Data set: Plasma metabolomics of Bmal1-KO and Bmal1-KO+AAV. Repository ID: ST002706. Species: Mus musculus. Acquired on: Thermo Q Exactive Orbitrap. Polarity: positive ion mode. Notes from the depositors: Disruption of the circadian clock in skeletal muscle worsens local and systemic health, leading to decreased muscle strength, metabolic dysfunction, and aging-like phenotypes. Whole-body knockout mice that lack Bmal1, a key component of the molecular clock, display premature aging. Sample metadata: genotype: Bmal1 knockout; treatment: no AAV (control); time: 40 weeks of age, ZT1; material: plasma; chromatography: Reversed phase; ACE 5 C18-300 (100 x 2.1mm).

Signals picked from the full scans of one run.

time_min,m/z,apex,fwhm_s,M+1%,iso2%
8.54,419.727,1.8e5,2,48,-
8.54,158.117,1.6e5,3,8,-
8.56,137.132,8.9e5,4,10,-
8.56,81.070,1.9e5,6,-,-
8.56,127.112,8.4e5,3,9,-
8.57,137.060,1.3e5,3,-,-
8.58,82.538,7.1e5,122,-,-
8.58,153.091,2.4e5,51,11,-
8.58,258.169,1.9e5,5,15,-
8.58,127.075,1.9e5,91,-,-
8.58,172.133,1.5e5,11,-,-
8.58,172.097,1.2e5,3,-,-
8.59,211.143,3.6e5,2,11,-
8.59,235.093,1.8e5,7,12,-
8.60,276.089,2.3e5,3,10,-
8.60,194.115,1.6e5,10,-,-
8.60,164.037,1.4e5,3,-,-
8.60,230.138,1.2e5,7,13,-
8.61,122.547,3.9e5,1,-,-
8.61,187.096,1.1e5,5,-,-
8.62,204.123,6.7e5,3,9,-
8.62,158.117,1.5e5,3,-,-
8.63,199.060,1.2e5,2,-,-
8.63,271.114,1.2e5,4,13,-
8.64,146.060,2.0e5,3,10,-
8.64,192.065,8.0e5,2,11,-
8.64,145.122,1.8e5,8,-,-
8.64,174.055,1.7e5,2,13,-
8.66,300.180,3.4e5,2,16,-
8.68,270.169,1.4e5,2,15,-
8.69,88.076,4.2e5,123,-,-
8.69,81.521,2.6e5,11,-,-
8.69,153.054,1.0e5,3,-,-
8.70,76.040,5.2e5,3,-,-
8.70,196.094,4.3e5,2,9,-
8.70,156.102,1.8e5,2,-,-
8.71,88.040,8.2e5,2,3,-
8.71,132.029,7.2e5,3,4,-
8.71,160.024,4.9e5,2,5,-
8.71,318.190,2.3e5,2,13,-
